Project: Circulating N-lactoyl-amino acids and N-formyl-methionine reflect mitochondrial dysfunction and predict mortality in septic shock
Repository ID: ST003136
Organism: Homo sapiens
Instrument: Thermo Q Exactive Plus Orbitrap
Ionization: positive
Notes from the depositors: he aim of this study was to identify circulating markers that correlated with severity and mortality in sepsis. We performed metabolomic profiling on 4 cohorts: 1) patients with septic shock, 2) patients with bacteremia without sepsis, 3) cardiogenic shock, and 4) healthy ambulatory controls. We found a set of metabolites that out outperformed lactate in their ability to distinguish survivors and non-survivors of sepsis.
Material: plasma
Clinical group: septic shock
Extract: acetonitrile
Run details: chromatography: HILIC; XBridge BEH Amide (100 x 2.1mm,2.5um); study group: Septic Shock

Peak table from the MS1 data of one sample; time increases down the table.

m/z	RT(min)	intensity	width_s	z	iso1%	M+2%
225.999	1.87	1.0e6	15	1	8	8
192.159	1.87	7.2e5	12	1	11	-
358.295	1.87	2.4e5	12	-	-	-
169.097	1.87	1.6e5	12	-	-	-
149.071	1.87	1.0e5	12	-	-	-
392.278	1.87	1.0e5	8	-	-	-
330.246	1.87	6.8e4	15	-	-	-
126.012	1.89	1.4e6	13	1	4	4
246.068	1.89	6.8e5	13	-	-	-
172.097	1.89	4.3e5	13	-	-	-
303.123	1.89	4.0e5	11	-	-	-
267.052	1.89	3.7e5	12	-	-	-
227.059	1.89	3.7e5	13	-	-	-
190.090	1.89	3.3e5	13	-	-	-
369.283	1.89	3.0e5	24	-	-	-
873.773	1.89	2.5e5	26	-	-	-
198.033	1.89	2.4e5	12	-	-	-
376.096	1.89	2.2e5	23	-	-	-
178.090	1.89	1.3e5	13	-	-	-
321.217	1.89	1.3e5	21	-	-	-
551.055	1.89	1.2e5	9	-	-	-
348.018	1.89	1.2e5	12	-	-	-
70.029	1.89	1.1e5	13	-	-	-
125.004	1.89	1.1e5	14	-	-	-
141.066	1.89	9.9e4	33	-	-	-
913.796	1.89	9.6e4	15	-	-	-
140.082	1.89	9.6e4	8	-	-	-
97.040	1.89	8.6e4	14	-	-	-
188.128	1.89	8.6e4	13	-	-	-
375.178	1.89	7.6e4	13	-	-	-
186.058	1.89	7.4e4	12	-	-	-
314.147	1.89	6.3e4	16	-	-	-
283.026	1.89	6.2e4	11	-	-	-
605.236	1.89	6.2e4	15	-	-	-
154.086	1.91	4.6e5	13	-	-	-
213.098	1.91	4.2e5	14	-	-	-
173.071	1.91	1.8e5	32	-	-	-
185.103	1.91	6.2e4	7	-	-	-
137.060	1.91	6.0e4	11	-	-	-
207.059	1.93	5.9e5	18	1	14	-
874.785	1.93	5.7e5	33	1	65	-
160.043	1.93	1.5e5	21	-	-	-
126.066	1.93	1.4e5	20	-	-	-
354.993	1.93	1.2e5	15	-	-	-
119.090	1.93	8.8e4	28	-	-	-
414.336	1.93	8.6e4	17	-	-	-
199.144	1.93	8.1e4	12	-	-	-
175.087	1.95	1.1e6	15	1	10	-
195.123	1.95	7.3e5	13	1	10	-
239.149	1.95	6.0e5	13	1	13	-
566.321	1.95	2.8e5	28	-	-	-
540.152	1.95	2.7e5	22	1	28	-
283.175	1.95	2.1e5	15	-	-	-
158.060	1.95	1.5e5	28	-	-	-
877.803	1.95	1.3e5	35	-	-	-
572.370	1.95	1.1e5	26	-	-	-
562.327	1.95	1.0e5	26	-	-	-
556.126	1.95	9.7e4	19	-	-	-
184.170	1.95	8.9e4	9	-	-	-
132.044	1.95	7.7e4	14	-	-	-
157.076	1.95	7.1e4	21	-	-	-
590.322	1.95	6.3e4	12	-	-	-
328.232	1.95	6.0e4	9	-	-	-
225.069	1.95	5.8e4	9	-	-	-
142.086	1.97	2.1e5	14	-	-	-
387.144	1.97	1.1e5	6	-	-	-
240.181	1.97	7.6e4	7	-	-	-
118.086	1.99	1.4e6	35	-	-	-
388.254	1.99	8.9e5	17	1	18	-
174.112	1.99	8.2e5	12	-	-	-
344.228	1.99	7.3e5	16	1	18	-
432.280	1.99	7.2e5	16	1	21	-
300.202	1.99	4.6e5	15	1	19	-
115.050	1.99	2.6e5	15	-	-	-
256.175	1.99	2.2e5	14	-	-	-
558.295	1.99	1.9e5	34	-	-	-
302.064	1.99	1.2e5	15	-	-	-
848.769	1.99	1.2e5	33	-	-	-
227.175	1.99	1.1e5	14	-	-	-
327.202	1.99	1.0e5	12	-	-	-
284.207	1.99	9.4e4	9	-	-	-
602.393	1.99	8.9e4	26	-	-	-
303.112	1.99	8.2e4	13	-	-	-
223.054	1.99	7.8e4	20	-	-	-
582.295	1.99	6.8e4	15	-	-	-
876.798	2.01	2.6e5	35	-	-	-
144.079	2.01	1.6e5	12	-	-	-
560.311	2.01	1.6e5	29	-	-	-
298.097	2.01	1.5e5	15	-	-	-
181.037	2.01	1.5e5	10	-	-	-
160.108	2.01	1.2e5	9	-	-	-
567.324	2.01	9.5e4	26	-	-	-
206.139	2.01	8.8e4	12	-	-	-
289.249	2.01	6.8e4	19	-	-	-
165.063	2.03	6.3e5	10	-	-	-
476.306	2.03	5.7e5	17	1	22	-
185.125	2.03	4.3e5	7	-	-	-
185.118	2.03	1.0e5	14	-	-	-
904.590	2.03	9.9e4	10	-	-	-
151.097	2.05	5.4e5	12	-	-	-
230.186	2.05	5.1e5	13	-	-	-
258.066	2.05	3.0e5	14	-	-	-
376.130	2.05	1.9e5	19	-	-	-
652.410	2.05	1.6e5	23	-	-	-
307.138	2.05	1.2e5	7	-	-	-
394.142	2.05	9.1e4	13	-	-	-
296.135	2.05	6.8e4	8	-	-	-
301.060	2.07	1.0e6	20	-	-	-
125.107	2.07	7.7e5	13	-	-	-
143.118	2.07	3.9e5	13	-	-	-
399.139	2.07	2.2e5	27	-	-	-
258.218	2.07	1.8e5	13	-	-	-
608.385	2.07	1.8e5	23	-	-	-
555.396	2.07	1.8e5	22	-	-	-
168.123	2.07	1.5e5	9	-	-	-
173.129	2.07	1.1e5	14	-	-	-
346.118	2.07	8.7e4	20	-	-	-
256.263	2.07	7.9e4	51	-	-	-
441.213	2.07	7.1e4	6	-	-	-
849.773	2.07	6.6e4	21	-	-	-
243.182	2.09	1.2e6	13	1	10	-
377.157	2.09	1.1e6	24	1	20	-
261.065	2.09	5.8e5	31	-	-	-
207.110	2.09	4.9e5	12	-	-	-
564.358	2.09	3.6e5	21	1	28	-
244.191	2.09	2.9e5	23	1	17	-
186.126	2.09	2.6e5	12	-	-	-
451.280	2.09	2.4e5	13	-	-	-
226.180	2.09	2.4e5	22	-	-	-
578.392	2.09	2.2e5	30	1	37	-
216.171	2.09	1.8e5	13	-	-	-
281.153	2.09	1.6e5	14	-	-	-
309.185	2.09	1.5e5	13	-	-	-
98.060	2.09	1.4e5	14	-	-	-
180.102	2.09	1.4e5	25	-	-	-
577.226	2.09	1.4e5	21	-	-	-
506.360	2.09	1.0e5	12	-	-	-
223.084	2.09	1.0e5	13	-	-	-
171.113	2.09	9.3e4	19	-	-	-
335.222	2.09	9.2e4	17	-	-	-
305.186	2.09	9.2e4	41	-	-	-
806.470	2.09	8.5e4	22	-	-	-
600.281	2.09	8.1e4	80	-	-	-
354.192	2.09	7.6e4	9	-	-	-
581.411	2.09	6.4e4	12	-	-	-
740.463	2.09	6.3e4	13	-	-	-
147.117	2.09	6.0e4	9	-	-	-
393.131	2.11	7.7e5	28	1	14	-
563.228	2.11	6.1e5	30	1	31	-
297.185	2.11	4.7e5	17	-	-	-
346.067	2.11	1.4e5	21	-	-	-
445.288	2.11	1.4e5	27	-	-	-
574.317	2.11	1.2e5	21	-	-	-
466.329	2.11	8.9e4	14	-	-	-
337.142	2.11	8.7e4	46	-	-	-
113.071	2.11	7.7e4	20	-	-	-
415.209	2.11	7.5e4	9	-	-	-
336.135	2.11	6.6e4	10	-	-	-
367.267	2.11	6.1e4	17	-	-	-
496.410	2.11	6.0e4	7	-	-	-
400.233	2.13	5.5e5	13	1	23	-
113.035	2.13	2.5e5	17	-	-	-
217.097	2.13	1.4e5	20	-	-	-
163.112	2.13	1.3e5	29	-	-	-
187.133	2.13	9.5e4	10	-	-	-
155.081	2.13	9.5e4	17	-	-	-
313.154	2.13	6.6e4	15	-	-	-
576.223	2.15	4.0e5	23	-	-	-
134.060	2.15	9.7e4	14	-	-	-
605.333	2.15	7.4e4	9	-	-	-
189.127	2.17	1.1e6	15	1	18	-
480.345	2.17	6.2e5	24	-	-	-
104.071	2.17	5.8e5	9	-	-	-
357.206	2.17	5.1e5	15	1	23	-
339.195	2.17	4.6e5	15	1	26	-
195.113	2.17	4.5e5	13	-	-	-
375.217	2.17	4.4e5	16	1	27	-
321.185	2.17	3.4e5	13	1	27	-
104.107	2.17	3.1e5	7	-	-	-
213.121	2.17	2.6e5	20	-	-	-
75.055	2.17	2.1e5	15	-	-	-
333.144	2.17	2.0e5	16	-	-	-
95.024	2.17	2.0e5	19	-	-	-
279.175	2.17	1.9e5	13	-	-	-
462.202	2.17	1.9e5	27	-	-	-
478.197	2.17	9.0e4	33	-	-	-
352.259	2.17	8.7e4	19	-	-	-
226.082	2.17	8.1e4	12	-	-	-
123.047	2.17	7.3e4	10	-	-	-
249.149	2.17	6.4e4	14	-	-	-
416.227	2.18	9.7e5	21	1	22	-
384.079	2.18	5.3e5	19	1	19	-
220.060	2.18	4.5e5	16	1	16	-
570.356	2.18	4.4e5	27	-	-	-
179.143	2.18	2.9e5	30	-	-	-
167.074	2.18	2.0e5	9	-	-	-
550.387	2.18	1.5e5	23	-	-	-
522.224	2.18	1.4e5	30	-	-	-
298.188	2.18	1.2e5	24	-	-	-
119.086	2.18	1.1e5	25	-	-	-
194.092	2.18	9.5e4	8	-	-	-
197.084	2.18	9.2e4	7	-	-	-
170.100	2.18	8.2e4	15	-	-	-
239.139	2.18	8.1e4	21	-	-	-
231.138	2.18	7.9e4	12	-	-	-
352.165	2.18	7.8e4	20	-	-	-
101.071	2.18	7.1e4	64	-	-	-
110.060	2.18	7.1e4	9	-	-	-
122.096	2.18	6.7e4	13	-	-	-
500.351	2.18	6.2e4	8	-	-	-
97.076	2.18	6.0e4	9	-	-	-
658.287	2.20	5.5e5	19	1	36	-
194.104	2.20	2.8e5	12	-	-	-
413.228	2.20	1.8e5	16	-	-	-
879.313	2.20	1.7e5	7	-	-	-
379.248	2.20	1.3e5	19	-	-	-
263.143	2.20	1.1e5	13	-	-	-
153.074	2.20	1.0e5	14	-	-	-
329.183	2.20	1.0e5	21	-	-	-
251.143	2.20	9.1e4	10	-	-	-
327.195	2.20	8.7e4	10	-	-	-
173.078	2.20	7.1e4	20	-	-	-
516.306	2.20	6.9e4	8	-	-	-
322.100	2.20	6.8e4	9	-	-	-
244.052	2.20	6.6e4	12	-	-	-
511.395	2.20	6.1e4	14	-	-	-
213.127	2.20	6.1e4	9	-	-	-
345.283	2.22	2.3e5	26	-	-	-
302.215	2.22	1.9e5	26	-	-	-
164.074	2.22	1.7e5	12	-	-	-
548.369	2.22	1.4e5	27	-	-	-
429.223	2.22	1.3e5	17	-	-	-
479.334	2.22	1.1e5	12	-	-	-
504.226	2.22	9.1e4	5	-	-	-
181.170	2.22	8.4e4	9	-	-	-
200.128	2.22	7.9e4	8	-	-	-
314.147	2.22	7.1e4	23	-	-	-
546.356	2.24	1.4e6	28	1	32	-
372.174	2.24	6.2e5	23	-	-	-
130.159	2.24	5.2e5	15	-	-	-
135.080	2.24	5.0e5	23	-	-	-
72.081	2.24	2.6e5	22	-	-	-
317.138	2.24	2.4e5	23	-	-	-
261.103	2.24	1.7e5	14	-	-	-
337.164	2.24	1.4e5	33	-	-	-
80.364	2.24	1.4e5	7	-	-	-
486.197	2.24	1.2e5	29	-	-	-
471.196	2.24	1.1e5	10	-	-	-
85.028	2.24	1.0e5	19	-	-	-
544.119	2.24	9.5e4	28	-	-	-
555.353	2.24	9.3e4	20	-	-	-
251.128	2.24	8.3e4	23	-	-	-
211.108	2.24	7.6e4	7	-	-	-
526.292	2.26	1.3e6	24	1	32	-
542.322	2.26	1.3e6	31	1	29	-
510.355	2.26	8.5e5	23	1	30	-
169.097	2.26	6.6e5	20	-	-	-
365.255	2.26	4.7e5	16	-	-	-
154.063	2.26	2.9e5	14	-	-	-
510.392	2.26	2.4e5	15	-	-	-
370.186	2.26	1.6e5	19	-	-	-
99.055	2.26	1.5e5	98	-	-	-
401.262	2.26	1.4e5	24	-	-	-
467.301	2.26	1.4e5	17	2	56	-
548.275	2.26	1.4e5	19	-	-	-
274.183	2.26	1.3e5	27	-	-	-
95.049	2.26	1.2e5	31	-	-	-
488.983	2.26	1.2e5	16	-	-	-
395.233	2.26	1.0e5	19	-	-	-
416.337	2.26	8.4e4	23	-	-	-
496.711	2.26	8.2e4	19	-	-	-
442.353	2.26	7.2e4	13	-	-	-
157.076	2.26	7.1e4	10	-	-	-
307.153	2.26	6.3e4	16	-	-	-
328.248	2.28	1.1e6	27	1	20	-
335.149	2.28	9.8e5	23	1	20	-
194.066	2.28	9.4e5	33	1	7	-
149.096	2.28	8.9e5	13	1	13	-
344.140	2.28	7.3e5	13	-	-	-
130.086	2.28	5.6e5	7	-	-	-
508.376	2.28	4.5e5	26	1	32	-
318.161	2.28	4.2e5	14	1	26	-
241.093	2.28	3.8e5	14	-	-	-
268.191	2.28	3.4e5	19	-	-	-
90.536	2.28	3.4e5	14	-	-	-
374.207	2.28	3.2e5	33	-	-	-
361.922	2.28	2.3e5	8	-	-	-
80.364	2.28	2.2e5	8	-	-	-
508.340	2.28	2.0e5	19	-	-	-
403.177	2.28	1.9e5	13	-	-	-
528.310	2.28	1.8e5	28	1	32	-
754.369	2.28	1.7e5	12	-	-	-
127.087	2.28	1.5e5	12	-	-	-
423.275	2.28	1.5e5	23	-	-	-
992.675	2.28	1.5e5	19	-	-	-
511.327	2.28	1.3e5	19	-	-	-
341.252	2.28	1.3e5	20	-	-	-
124.083	2.28	1.2e5	27	-	-	-
483.989	2.28	9.4e4	15	-	-	-
414.321	2.28	8.4e4	26	-	-	-
378.146	2.28	7.8e4	13	-	-	-
388.153	2.28	7.7e4	10	-	-	-
214.089	2.28	6.6e4	23	-	-	-
559.298	2.28	6.1e4	16	-	-	-
178.131	2.30	8.9e5	23	1	8	-
177.066	2.30	5.6e5	15	-	-	-
104.107	2.30	3.4e5	9	-	-	-
422.210	2.30	2.4e5	14	-	-	-
360.135	2.30	2.2e5	10	-	-	-
496.389	2.30	2.2e5	24	-	-	-
535.299	2.30	1.5e5	29	-	-	-
108.044	2.30	1.5e5	12	-	-	-
181.579	2.30	1.5e5	14	-	-	-
362.387	2.30	1.4e5	8	-	-	-
196.141	2.30	1.3e5	22	-	-	-
223.105	2.30	1.3e5	18	-	-	-
317.149	2.30	1.2e5	21	-	-	-
438.298	2.30	9.8e4	24	-	-	-
141.018	2.30	7.6e4	14	-	-	-
90.787	2.30	7.4e4	13	-	-	-
486.122	2.30	6.9e4	19	-	-	-
299.128	2.30	6.9e4	17	-	-	-
318.142	2.30	6.6e4	15	-	-	-
250.126	2.30	5.8e4	12	-	-	-
259.176	2.32	4.3e5	13	1	16	-
483.327	2.32	2.9e5	26	-	-	-
363.178	2.32	2.7e5	12	-	-	-
362.381	2.32	2.3e5	15	-	-	-
85.028	2.32	1.4e5	5	-	-	-
123.092	2.32	1.2e5	13	-	-	-
205.122	2.32	8.5e4	27	-	-	-
283.169	2.32	8.2e4	9	-	-	-
154.050	2.34	1.1e6	13	1	9	-
991.672	2.34	3.1e5	24	-	-	-
392.215	2.34	2.4e5	15	-	-	-
345.143	2.34	1.8e5	13	-	-	-
361.916	2.34	1.8e5	8	-	-	-
218.150	2.34	1.4e5	10	-	-	-
151.061	2.34	1.3e5	13	-	-	-
401.110	2.34	1.1e5	21	-	-	-
362.080	2.34	9.3e4	8	-	-	-
521.241	2.34	6.2e4	9	-	-	-
116.071	2.36	5.8e5	14	-	-	-
362.229	2.36	1.5e5	3	-	-	-
489.314	2.36	1.1e5	26	-	-	-
373.176	2.36	9.5e4	21	-	-	-
414.211	2.36	6.7e4	8	-	-	-
534.295	2.38	4.9e5	34	-	-	-
124.076	2.38	2.6e5	13	-	-	-
111.044	2.38	2.5e5	28	-	-	-
562.267	2.38	1.6e5	8	-	-	-
888.484	2.38	1.3e5	11	-	-	-
325.179	2.38	1.0e5	14	-	-	-
148.097	2.38	1.0e5	8	-	-	-
516.306	2.38	8.7e4	9	-	-	-
178.069	2.38	7.3e4	9	-	-	-
265.158	2.38	7.1e4	9	-	-	-
141.102	2.38	6.8e4	9	-	-	-
121.050	2.38	6.4e4	12	-	-	-
224.066	2.38	6.2e4	8	-	-	-
482.324	2.40	1.2e6	26	-	-	-
480.309	2.40	1.2e6	23	1	25	-
386.180	2.40	9.2e5	24	1	23	-
149.096	2.40	8.9e5	11	-	-	-
195.138	2.40	8.5e5	22	-	-	-
482.360	2.40	7.3e5	24	1	28	-
468.308	2.40	6.6e5	26	1	24	-
175.048	2.40	5.5e5	11	1	12	-
246.181	2.40	1.9e5	12	-	-	-
416.315	2.40	1.6e5	19	-	-	-
103.039	2.40	1.5e5	18	-	-	-
85.028	2.40	1.3e5	6	-	-	-
194.081	2.40	1.1e5	9	-	-	-
343.191	2.40	1.0e5	14	-	-	-
903.818	2.40	1.0e5	5	-	-	-
488.212	2.40	1.0e5	25	-	-	-
361.200	2.40	1.0e5	13	-	-	-
153.091	2.40	7.6e4	18	-	-	-
413.308	2.40	7.4e4	7	-	-	-
454.293	2.42	1.1e6	26	1	23	4
391.211	2.42	8.8e5	14	-	-	-
160.097	2.42	7.9e5	12	1	9	-
338.232	2.42	7.0e5	25	1	23	-
107.049	2.42	4.7e5	23	1	8	-
354.163	2.42	3.7e5	23	1	12	-
316.239	2.42	2.9e5	25	-	-	-
219.138	2.42	2.0e5	23	-	-	-
157.097	2.42	1.8e5	8	-	-	-
129.066	2.42	1.8e5	9	-	-	-
379.212	2.42	1.7e5	14	-	-	-
84.044	2.42	1.5e5	60	-	-	-
504.307	2.42	1.4e5	24	-	-	-
524.274	2.42	1.4e5	23	-	-	-
251.077	2.42	1.3e5	9	-	-	-
533.341	2.42	1.3e5	28	-	-	-
112.051	2.42	1.3e5	12	-	-	-
315.134	2.42	1.2e5	56	-	-	-
577.366	2.42	9.0e4	20	-	-	-
199.094	2.42	8.9e4	15	-	-	-
115.087	2.42	8.0e4	9	-	-	-
